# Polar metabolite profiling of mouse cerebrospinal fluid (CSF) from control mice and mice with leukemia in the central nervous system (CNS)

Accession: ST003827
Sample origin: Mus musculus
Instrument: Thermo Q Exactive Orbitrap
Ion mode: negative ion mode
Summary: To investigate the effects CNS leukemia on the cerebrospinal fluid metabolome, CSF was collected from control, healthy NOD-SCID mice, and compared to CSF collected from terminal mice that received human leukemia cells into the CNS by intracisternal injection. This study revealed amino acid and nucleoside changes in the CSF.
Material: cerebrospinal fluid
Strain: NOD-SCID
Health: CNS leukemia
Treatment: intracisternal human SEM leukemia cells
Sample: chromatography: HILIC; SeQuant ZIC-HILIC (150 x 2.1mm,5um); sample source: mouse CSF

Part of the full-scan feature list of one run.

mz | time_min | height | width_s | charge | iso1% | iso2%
167.005 | 7.24 | 1.1e6 | 14 | - | - | -
132.030 | 7.24 | 1.1e6 | 21 | - | - | -
226.018 | 7.24 | 1.1e6 | 8 | - | - | -
387.059 | 7.24 | 1.0e6 | 10 | - | - | -
112.012 | 7.24 | 1.0e6 | 19 | - | - | -
73.030 | 7.24 | 1.0e6 | 38 | - | - | -
276.042 | 7.24 | 1.0e6 | 5 | - | - | -
436.092 | 7.24 | 1.0e6 | 4 | 1 | 39 | -
395.064 | 7.24 | 1.0e6 | 4 | - | - | -
419.084 | 7.24 | 9.9e5 | 9 | - | - | -
452.041 | 7.24 | 9.8e5 | 5 | - | - | -
111.020 | 7.24 | 9.7e5 | 27 | - | - | -
461.061 | 7.24 | 9.7e5 | 8 | - | - | -
292.068 | 7.24 | 9.6e5 | 12 | - | - | -
200.057 | 7.24 | 9.6e5 | 25 | - | - | -
451.090 | 7.24 | 9.4e5 | 6 | - | - | -
108.004 | 7.24 | 9.1e5 | 81 | - | - | -
273.042 | 7.24 | 9.1e5 | 5 | - | - | -
385.090 | 7.24 | 9.1e5 | 6 | - | - | -
504.987 | 7.24 | 9.0e5 | 4 | - | - | -
286.057 | 7.24 | 8.8e5 | 7 | - | - | -
274.025 | 7.24 | 8.8e5 | 5 | - | - | -
172.062 | 7.24 | 8.7e5 | 16 | - | - | -
343.034 | 7.24 | 8.2e5 | 6 | - | - | -
246.062 | 7.24 | 7.9e5 | 11 | - | - | -
184.025 | 7.24 | 7.5e5 | 19 | - | - | -
331.048 | 7.24 | 7.3e5 | 8 | - | - | -
275.058 | 7.24 | 7.0e5 | 6 | - | - | -
392.053 | 7.24 | 6.8e5 | 4 | - | - | -
390.074 | 7.24 | 6.7e5 | 6 | - | - | -
305.070 | 7.24 | 6.7e5 | 5 | - | - | -
123.015 | 7.24 | 6.4e5 | 6 | - | - | -
417.069 | 7.24 | 6.4e5 | 12 | - | - | -
579.103 | 7.24 | 6.2e5 | 5 | - | - | -
373.059 | 7.24 | 6.2e5 | 5 | - | - | -
388.058 | 7.24 | 6.1e5 | 8 | - | - | -
274.038 | 7.24 | 6.1e5 | 4 | - | - | -
330.084 | 7.24 | 5.9e5 | 11 | - | - | -
256.047 | 7.24 | 5.8e5 | 14 | - | - | -
373.023 | 7.24 | 5.7e5 | 5 | - | - | -
183.078 | 7.24 | 5.6e5 | 6 | - | - | -
288.073 | 7.24 | 5.5e5 | 8 | - | - | -
435.095 | 7.24 | 5.5e5 | 5 | - | - | -
345.084 | 7.24 | 5.3e5 | 21 | - | - | -
493.101 | 7.24 | 5.2e5 | 5 | - | - | -
371.063 | 7.24 | 5.1e5 | 23 | - | - | -
475.090 | 7.24 | 5.1e5 | 5 | - | - | -
341.052 | 7.24 | 5.1e5 | 8 | - | - | -
416.052 | 7.24 | 5.0e5 | 10 | - | - | -
436.078 | 7.24 | 4.7e5 | 6 | - | - | -
318.051 | 7.26 | 2.8e6 | 6 | - | - | -
300.073 | 7.26 | 2.8e6 | 8 | 1 | 18 | -
593.961 | 7.26 | 2.5e6 | 7 | 1 | 24 | -
419.051 | 7.26 | 2.1e6 | 6 | - | - | -
249.062 | 7.26 | 2.1e6 | 8 | - | - | -
277.057 | 7.26 | 2.0e6 | 10 | - | - | -
272.972 | 7.26 | 1.8e6 | 6 | - | - | -
401.041 | 7.26 | 1.1e6 | 6 | - | - | -
264.073 | 7.26 | 1.1e6 | 16 | - | - | -
319.034 | 7.26 | 5.4e5 | 4 | - | - | -
113.024 | 7.27 | 4.6e6 | 11 | - | - | -
173.026 | 7.27 | 4.3e6 | 6 | - | - | -
169.014 | 7.27 | 3.8e6 | 10 | - | - | -
277.038 | 7.27 | 3.2e6 | 5 | - | - | -
174.041 | 7.27 | 2.9e6 | 10 | - | - | -
419.065 | 7.27 | 2.7e6 | 10 | 1 | 17 | -
142.015 | 7.27 | 2.5e6 | 8 | - | - | -
199.025 | 7.27 | 2.4e6 | 11 | - | - | -
301.038 | 7.27 | 2.0e6 | 6 | - | - | -
140.035 | 7.27 | 2.0e6 | 67 | - | - | -
276.053 | 7.27 | 2.0e6 | 5 | - | - | -
202.041 | 7.27 | 1.7e6 | 6 | - | - | -
125.991 | 7.27 | 1.7e6 | 6 | - | - | -
230.011 | 7.27 | 1.7e6 | 14 | - | - | -
139.999 | 7.27 | 1.4e6 | 8 | - | - | -
83.014 | 7.27 | 1.4e6 | 25 | - | - | -
157.026 | 7.27 | 1.4e6 | 8 | - | - | -
255.062 | 7.27 | 1.3e6 | 8 | - | - | -
194.039 | 7.27 | 1.2e6 | 6 | - | - | -
113.036 | 7.27 | 9.8e5 | 6 | - | - | -
231.032 | 7.27 | 9.4e5 | 5 | - | - | -
271.046 | 7.27 | 9.1e5 | 16 | - | - | -
430.067 | 7.27 | 8.7e5 | 10 | - | - | -
355.976 | 7.27 | 8.4e5 | 5 | - | - | -
198.041 | 7.27 | 8.4e5 | 16 | - | - | -
227.020 | 7.27 | 7.3e5 | 11 | - | - | -
389.041 | 7.27 | 7.0e5 | 6 | - | - | -
364.954 | 7.27 | 6.9e5 | 8 | - | - | -
274.481 | 7.27 | 6.5e5 | 3 | - | - | -
181.062 | 7.27 | 5.7e5 | 14 | - | - | -
139.040 | 7.27 | 5.7e5 | 16 | - | - | -
102.020 | 7.27 | 5.5e5 | 14 | - | - | -
399.072 | 7.27 | 5.4e5 | 5 | - | - | -
457.066 | 7.27 | 5.3e5 | 5 | - | - | -
284.041 | 7.27 | 5.1e5 | 11 | - | - | -
276.073 | 7.27 | 5.1e5 | 14 | - | - | -
446.062 | 7.27 | 5.0e5 | 5 | - | - | -
316.068 | 7.27 | 4.9e5 | 10 | - | - | -
303.084 | 7.27 | 4.7e5 | 5 | - | - | -
536.109 | 7.27 | 4.7e5 | 5 | - | - | -
359.063 | 7.29 | 3.0e6 | 14 | 1 | 22 | -
361.078 | 7.29 | 1.7e6 | 21 | - | - | -
255.015 | 7.29 | 7.9e5 | 10 | - | - | -
211.025 | 7.29 | 6.1e6 | 11 | - | - | -
362.055 | 7.29 | 3.3e6 | 6 | - | - | -
377.054 | 7.29 | 3.0e6 | 6 | 1 | 17 | 5
149.046 | 7.29 | 2.7e6 | 11 | - | - | -
304.068 | 7.29 | 2.5e6 | 10 | - | - | -
405.049 | 7.29 | 2.5e6 | 7 | - | - | -
77.013 | 7.29 | 2.4e6 | 10 | - | - | -
72.993 | 7.29 | 2.2e6 | 11 | - | - | -
527.008 | 7.29 | 2.1e6 | 6 | - | - | -
332.031 | 7.29 | 2.0e6 | 6 | - | - | -
175.025 | 7.29 | 2.0e6 | 14 | - | - | -
337.068 | 7.29 | 1.9e6 | 13 | - | - | -
433.066 | 7.29 | 1.7e6 | 8 | - | - | -
229.036 | 7.29 | 1.6e6 | 16 | - | - | -
309.083 | 7.29 | 1.3e6 | 12 | - | - | -
287.008 | 7.29 | 1.3e6 | 5 | - | - | -
381.970 | 7.29 | 1.3e6 | 8 | - | - | -
225.041 | 7.29 | 9.5e5 | 15 | - | - | -
74.991 | 7.29 | 8.7e5 | 6 | - | - | -
273.062 | 7.29 | 7.9e5 | 10 | - | - | -
241.021 | 7.29 | 7.8e5 | 10 | - | - | -
144.002 | 7.29 | 7.8e5 | 8 | - | - | -
101.005 | 7.29 | 7.6e5 | 6 | - | - | -
223.046 | 7.29 | 7.1e5 | 11 | - | - | -
376.058 | 7.29 | 6.8e5 | 6 | - | - | -
401.055 | 7.29 | 6.8e5 | 9 | - | - | -
477.070 | 7.29 | 6.3e5 | 15 | - | - | -
404.053 | 7.29 | 6.2e5 | 6 | - | - | -
156.030 | 7.29 | 5.9e5 | 11 | - | - | -
268.047 | 7.29 | 5.2e5 | 8 | - | - | -
557.986 | 7.29 | 5.0e5 | 10 | - | - | -
296.476 | 7.29 | 4.8e5 | 8 | - | - | -
274.000 | 7.31 | 5.5e6 | 14 | - | - | -
387.038 | 7.31 | 1.9e6 | 5 | - | - | -
244.015 | 7.31 | 1.9e6 | 6 | - | - | -
504.067 | 7.31 | 8.2e5 | 7 | - | - | -
462.058 | 7.31 | 7.4e5 | 11 | - | - | -
556.983 | 7.31 | 7.0e5 | 14 | - | - | -
317.033 | 7.31 | 5.6e5 | 6 | - | - | -
263.041 | 7.32 | 6.0e6 | 21 | 1 | 13 | -
353.037 | 7.32 | 5.8e6 | 10 | 1 | 12 | -
323.026 | 7.32 | 5.8e6 | 5 | 1 | 8 | -
330.016 | 7.32 | 5.6e6 | 5 | - | - | -
71.014 | 7.32 | 5.1e6 | 16 | - | - | -
505.065 | 7.32 | 3.6e6 | 7 | 1 | 17 | -
245.030 | 7.32 | 3.4e6 | 21 | - | - | -
463.055 | 7.32 | 2.8e6 | 14 | 1 | 28 | -
433.044 | 7.32 | 1.9e6 | 8 | - | - | -
298.003 | 7.32 | 1.7e6 | 10 | - | - | -
289.038 | 7.32 | 1.5e6 | 7 | - | - | -
417.049 | 7.32 | 1.5e6 | 14 | - | - | -
317.052 | 7.32 | 1.2e6 | 16 | - | - | -
131.035 | 7.32 | 1.1e6 | 17 | - | - | -
334.022 | 7.32 | 7.3e5 | 10 | - | - | -
173.057 | 7.32 | 7.1e5 | 13 | - | - | -
259.027 | 7.32 | 6.6e5 | 6 | - | - | -
244.046 | 7.32 | 6.3e5 | 13 | - | - | -
313.020 | 7.32 | 6.0e5 | 6 | - | - | -
195.030 | 7.32 | 5.8e5 | 40 | - | - | -
445.044 | 7.32 | 5.0e5 | 8 | - | - | -
332.044 | 7.32 | 4.9e5 | 8 | - | - | -
375.038 | 7.34 | 6.1e5 | 8 | - | - | -
171.041 | 7.35 | 2.9e6 | 16 | - | - | -
152.996 | 7.35 | 2.4e6 | 11 | - | - | -
327.960 | 7.35 | 2.3e6 | 11 | - | - | -
277.020 | 7.35 | 1.8e6 | 8 | - | - | -
125.024 | 7.35 | 1.4e6 | 78 | - | - | -
205.036 | 7.35 | 1.1e6 | 17 | - | - | -
142.051 | 7.35 | 8.9e5 | 59 | - | - | -
275.004 | 7.35 | 8.3e5 | 8 | - | - | -
151.026 | 7.35 | 7.8e5 | 8 | - | - | -
150.002 | 7.35 | 7.6e5 | 16 | - | - | -
184.062 | 7.35 | 7.5e5 | 25 | - | - | -
363.058 | 7.35 | 7.2e5 | 22 | - | - | -
289.020 | 7.35 | 6.7e5 | 7 | - | - | -
241.036 | 7.35 | 6.6e5 | 17 | - | - | -
299.041 | 7.35 | 6.4e5 | 24 | - | - | -
359.030 | 7.35 | 5.2e5 | 10 | - | - | -
118.051 | 7.35 | 5.0e5 | 10 | - | - | -
333.019 | 7.37 | 3.1e6 | 11 | - | - | -
535.075 | 7.37 | 2.2e6 | 8 | 1 | 23 | -
279.036 | 7.37 | 2.1e6 | 8 | - | - | -
231.015 | 7.37 | 1.7e6 | 6 | - | - | -
392.065 | 7.37 | 1.5e6 | 13 | 1 | 32 | -
124.040 | 7.37 | 1.4e6 | 135 | - | - | -
75.007 | 7.37 | 1.1e6 | 10 | - | - | -
234.034 | 7.37 | 1.0e6 | 10 | - | - | -
425.058 | 7.37 | 9.5e5 | 10 | 1 | 8 | -
275.996 | 7.37 | 7.3e5 | 8 | - | - | -
112.988 | 7.37 | 6.8e5 | 8 | - | - | -
104.035 | 7.37 | 6.7e5 | 16 | - | - | -
122.025 | 7.37 | 6.2e5 | 17 | - | - | -
373.023 | 7.37 | 5.5e5 | 8 | - | - | -
98.025 | 7.37 | 5.4e5 | 22 | - | - | -
407.084 | 7.37 | 5.4e5 | 6 | - | - | -
475.054 | 7.37 | 5.2e5 | 17 | - | - | -
253.036 | 7.37 | 4.8e5 | 13 | - | - | -
272.041 | 7.37 | 4.7e5 | 5 | - | - | -
477.053 | 7.37 | 4.7e5 | 13 | - | - | -
360.026 | 7.39 | 4.8e6 | 8 | - | - | -
289.029 | 7.39 | 1.6e6 | 13 | - | - | -
384.051 | 7.39 | 1.6e6 | 9 | - | - | -
360.039 | 7.39 | 1.0e6 | 11 | - | - | -
534.079 | 7.39 | 7.5e5 | 5 | - | - | -
369.047 | 7.39 | 5.5e5 | 23 | - | - | -
390.037 | 7.40 | 5.8e6 | 6 | - | - | -
120.070 | 7.40 | 2.5e6 | 16 | - | - | -
114.056 | 7.40 | 1.5e6 | 16 | - | - | -
315.017 | 7.40 | 1.4e6 | 6 | - | - | -
345.047 | 7.40 | 1.2e6 | 23 | 1 | 28 | -
201.052 | 7.40 | 9.9e5 | 21 | - | - | -
503.049 | 7.40 | 8.8e5 | 9 | - | - | -
126.905 | 7.40 | 8.8e5 | 8 | - | - | -
403.033 | 7.40 | 8.5e5 | 10 | - | - | -
406.044 | 7.40 | 8.3e5 | 11 | - | - | -
387.822 | 7.40 | 5.9e5 | 6 | - | - | -
376.034 | 7.40 | 5.4e5 | 11 | - | - | -
185.046 | 7.40 | 5.0e5 | 22 | - | - | -
499.094 | 7.40 | 4.9e5 | 13 | - | - | -
315.036 | 7.40 | 4.9e5 | 11 | - | - | -
85.030 | 7.43 | 2.4e6 | 16 | - | - | -
286.920 | 7.43 | 1.4e6 | 51 | - | - | -
245.078 | 7.43 | 1.1e6 | 15 | - | - | -
130.999 | 7.43 | 7.7e5 | 22 | - | - | -
288.918 | 7.43 | 6.7e5 | 38 | - | - | -
393.038 | 7.43 | 6.3e5 | 6 | - | - | -
196.025 | 7.43 | 5.7e5 | 13 | - | - | -
148.033 | 7.43 | 4.9e5 | 6 | - | - | -
294.994 | 7.44 | 5.5e5 | 12 | - | - | -
586.994 | 7.45 | 3.6e6 | 10 | 1 | 24 | 13
350.976 | 7.45 | 3.3e6 | 9 | 1 | 13 | -
416.948 | 7.45 | 2.3e6 | 4 | - | - | -
362.994 | 7.45 | 2.0e6 | 10 | 1 | 14 | -
276.988 | 7.45 | 2.0e6 | 5 | - | - | -
426.938 | 7.45 | 1.9e6 | 3 | - | - | -
229.987 | 7.45 | 1.8e6 | 3 | - | - | -
260.993 | 7.45 | 8.4e5 | 8 | - | - | -
122.991 | 7.45 | 8.0e5 | 8 | - | - | -
321.985 | 7.45 | 7.4e5 | 8 | - | - | -
243.015 | 7.45 | 5.6e5 | 17 | - | - | -
277.995 | 7.45 | 5.1e5 | 8 | - | - | -
261.026 | 7.45 | 4.7e5 | 10 | - | - | -
213.041 | 7.48 | 3.0e6 | 13 | - | - | -
431.064 | 7.48 | 2.0e6 | 11 | - | - | -
343.068 | 7.48 | 1.1e6 | 26 | - | - | -
148.994 | 7.48 | 6.6e5 | 35 | - | - | -
605.118 | 7.48 | 5.4e5 | 10 | - | - | -
461.075 | 7.50 | 3.5e6 | 8 | 1 | 18 | -
291.036 | 7.50 | 2.5e6 | 14 | 1 | 15 | -
492.068 | 7.50 | 1.1e6 | 13 | - | - | -
460.078 | 7.50 | 8.5e5 | 9 | - | - | -
493.065 | 7.51 | 4.8e6 | 10 | 1 | 21 | -
181.992 | 7.51 | 4.0e6 | 40 | - | - | -
88.988 | 7.51 | 3.7e6 | 86 | - | - | -
219.051 | 7.51 | 2.7e6 | 16 | - | - | -
135.056 | 7.51 | 2.4e6 | 68 | - | - | -
319.068 | 7.51 | 2.2e6 | 13 | - | - | -
380.987 | 7.51 | 2.0e6 | 38 | - | - | -
239.020 | 7.51 | 1.8e6 | 23 | - | - | -
141.019 | 7.51 | 1.8e6 | 30 | - | - | -
138.002 | 7.51 | 1.7e6 | 35 | - | - | -
433.080 | 7.51 | 1.2e6 | 7 | - | - | -
453.089 | 7.51 | 1.1e6 | 10 | - | - | -
458.903 | 7.51 | 9.8e5 | 45 | 1 | 29 | -
375.058 | 7.51 | 9.3e5 | 22 | - | - | -
287.058 | 7.51 | 8.7e5 | 11 | - | - | -
178.992 | 7.51 | 8.7e5 | 45 | - | - | -
298.057 | 7.51 | 8.6e5 | 15 | - | - | -
343.031 | 7.51 | 7.4e5 | 11 | - | - | -
423.079 | 7.51 | 6.5e5 | 12 | - | - | -
454.009 | 7.51 | 5.7e5 | 10 | - | - | -
181.062 | 7.51 | 5.5e5 | 14 | - | - | -
351.074 | 7.51 | 5.5e5 | 7 | - | - | -
248.078 | 7.51 | 5.2e5 | 39 | - | - | -
453.106 | 7.52 | 6.7e5 | 6 | - | - | -
151.061 | 7.53 | 4.0e6 | 16 | - | - | -
265.057 | 7.53 | 4.0e6 | 13 | - | - | -
485.079 | 7.53 | 1.9e6 | 10 | - | - | -
144.030 | 7.53 | 1.6e6 | 33 | - | - | -
180.067 | 7.53 | 1.3e6 | 14 | - | - | -
373.079 | 7.53 | 8.4e5 | 21 | - | - | -
531.116 | 7.53 | 6.3e5 | 10 | - | - | -
172.033 | 7.53 | 6.3e5 | 24 | - | - | -
108.000 | 7.53 | 5.2e5 | 11 | - | - | -
535.112 | 7.53 | 5.1e5 | 6 | - | - | -
563.108 | 7.55 | 4.0e6 | 11 | - | - | -
190.094 | 7.56 | 4.7e6 | 14 | - | - | -
295.056 | 7.56 | 1.6e6 | 35 | - | - | -
249.042 | 7.56 | 9.3e5 | 6 | - | - | -
243.051 | 7.58 | 1.2e6 | 16 | - | - | -
189.021 | 7.58 | 6.1e6 | 16 | - | - | -
587.112 | 7.58 | 3.0e6 | 18 | - | - | -
374.079 | 7.58 | 2.1e6 | 23 | - | - | -
317.975 | 7.58 | 1.4e6 | 11 | - | - | -
564.111 | 7.58 | 1.3e6 | 9 | - | - | -
562.111 | 7.58 | 1.3e6 | 10 | - | - | -
153.019 | 7.58 | 9.1e5 | 43 | - | - | -
166.054 | 7.58 | 8.1e5 | 65 | - | - | -
595.097 | 7.58 | 8.1e5 | 33 | - | - | -
265.074 | 7.58 | 8.0e5 | 5 | - | - | -
107.024 | 7.61 | 6.1e6 | 5 | - | - | -
105.014 | 7.61 | 2.3e6 | 13 | - | - | -
203.037 | 7.61 | 2.0e6 | 33 | - | - | -
163.061 | 7.61 | 1.9e6 | 59 | - | - | -
396.971 | 7.61 | 1.7e6 | 7 | - | - | -
185.057 | 7.61 | 1.6e6 | 16 | - | - | -
155.035 | 7.61 | 1.5e6 | 45 | - | - | -
188.025 | 7.61 | 1.3e6 | 24 | - | - | -
170.046 | 7.61 | 1.0e6 | 32 | - | - | -
105.014 | 7.61 | 9.5e5 | 11 | - | - | -
261.073 | 7.61 | 7.9e5 | 11 | - | - | -
193.008 | 7.61 | 7.1e5 | 22 | - | - | -
263.066 | 7.61 | 7.1e5 | 17 | - | - | -
183.049 | 7.61 | 5.4e5 | 13 | - | - | -
287.022 | 7.61 | 5.3e5 | 5 | - | - | -
296.059 | 7.61 | 5.1e5 | 5 | - | - | -
173.046 | 7.61 | 5.0e5 | 11 | - | - | -
82.030 | 7.61 | 5.0e5 | 10 | - | - | -
218.067 | 7.61 | 4.9e5 | 14 | - | - | -
183.041 | 7.61 | 4.7e5 | 13 | - | - | -
214.036 | 7.66 | 2.5e6 | 17 | - | - | -
105.048 | 7.66 | 2.5e6 | 10 | - | - | -
423.024 | 7.66 | 1.2e6 | 13 | - | - | -
219.018 | 7.66 | 1.0e6 | 16 | - | - | -
588.115 | 7.66 | 8.2e5 | 14 | - | - | -
254.006 | 7.68 | 7.4e5 | 13 | - | - | -
341.019 | 7.69 | 5.5e6 | 13 | 1 | 10 | -
406.068 | 7.69 | 4.6e6 | 27 | - | - | -
219.023 | 7.69 | 2.5e6 | 24 | - | - | -
104.990 | 7.69 | 2.4e6 | 6 | - | - | -
187.073 | 7.69 | 1.5e6 | 17 | - | - | -
234.992 | 7.69 | 1.5e6 | 17 | - | - | -
211.046 | 7.69 | 1.2e6 | 16 | - | - | -
219.118 | 7.69 | 7.0e5 | 10 | - | - | -
105.013 | 7.72 | 9.8e5 | 8 | - | - | -
118.015 | 7.72 | 9.6e5 | 37 | - | - | -
105.010 | 7.72 | 8.2e5 | 16 | - | - | -
101.005 | 7.72 | 7.3e5 | 11 | - | - | -
316.068 | 7.74 | 6.8e5 | 10 | - | - | -
254.001 | 7.74 | 6.4e5 | 4 | - | - | -
107.999 | 7.74 | 6.3e5 | 32 | - | - | -
215.068 | 7.74 | 5.1e5 | 11 | - | - | -
578.932 | 7.74 | 4.9e5 | 16 | - | - | -
306.036 | 7.77 | 1.7e6 | 23 | - | - | -
105.031 | 7.77 | 9.4e5 | 8 | - | - | -
137.036 | 7.77 | 9.2e5 | 57 | - | - | -
105.006 | 7.77 | 7.7e5 | 10 | - | - | -
148.033 | 7.77 | 7.3e5 | 17 | - | - | -
207.030 | 7.77 | 5.1e5 | 10 | - | - | -
296.063 | 7.80 | 9.2e5 | 14 | - | - | -
330.980 | 7.80 | 8.4e5 | 24 | - | - | -
578.056 | 7.80 | 6.3e5 | 25 | 1 | 40 | -
188.057 | 7.80 | 5.5e5 | 27 | - | - | -
151.996 | 7.80 | 5.4e5 | 8 | - | - | -
186.041 | 7.82 | 1.1e6 | 33 | - | - | -
221.031 | 7.82 | 6.7e5 | 5 | - | - | -
193.055 | 7.82 | 6.6e5 | 10 | - | - | -
306.064 | 7.84 | 3.2e6 | 19 | - | - | -
221.036 | 7.85 | 5.8e6 | 25 | - | - | -
233.030 | 7.85 | 5.5e6 | 20 | - | - | -
105.048 | 7.85 | 2.1e6 | 13 | - | - | -
131.016 | 7.85 | 1.4e6 | 27 | - | - | -
297.009 | 7.85 | 1.3e6 | 22 | - | - | -
294.083 | 7.85 | 1.1e6 | 27 | - | - | -
425.058 | 7.85 | 8.0e5 | 17 | - | - | -
345.064 | 7.85 | 6.4e5 | 23 | - | - | -
275.022 | 7.88 | 6.0e6 | 14 | 1 | 7 | -
152.989 | 7.88 | 5.7e6 | 6 | - | - | -
105.023 | 7.88 | 4.7e6 | 13 | - | - | -
138.986 | 7.88 | 4.4e6 | 6 | - | - | -
304.036 | 7.88 | 3.9e6 | 32 | - | - | -
229.987 | 7.88 | 3.6e6 | 5 | - | - | -
520.964 | 7.88 | 2.5e6 | 3 | - | - | -
362.994 | 7.88 | 2.5e6 | 3 | - | - | -
274.038 | 7.88 | 2.1e6 | 24 | - | - | -
347.043 | 7.88 | 1.9e6 | 17 | - | - | -
449.075 | 7.88 | 1.8e6 | 32 | - | - | -
276.988 | 7.88 | 1.6e6 | 3 | - | - | -
105.024 | 7.88 | 1.6e6 | 27 | - | - | -
275.014 | 7.88 | 1.5e6 | 3 | - | - | -
426.938 | 7.88 | 1.5e6 | 3 | - | - | -
689.028 | 7.88 | 1.5e6 | 6 | 1 | 42 | -
321.985 | 7.88 | 1.3e6 | 3 | - | - | -
586.993 | 7.88 | 1.2e6 | 18 | - | - | -
193.008 | 7.88 | 1.2e6 | 6 | - | - | -
274.026 | 7.88 | 1.1e6 | 21 | - | - | -
366.987 | 7.88 | 1.1e6 | 3 | - | - | -
105.025 | 7.88 | 1.1e6 | 13 | - | - | -
158.046 | 7.88 | 9.2e5 | 16 | - | - | -
193.072 | 7.88 | 8.9e5 | 25 | - | - | -
260.993 | 7.88 | 8.8e5 | 4 | - | - | -
274.000 | 7.88 | 7.9e5 | 3 | - | - | -
208.993 | 7.88 | 7.7e5 | 29 | - | - | -
273.025 | 7.88 | 6.7e5 | 17 | - | - | -
448.078 | 7.88 | 6.5e5 | 6 | - | - | -
112.040 | 7.88 | 6.1e5 | 41 | - | - | -
234.034 | 7.88 | 5.9e5 | 16 | - | - | -
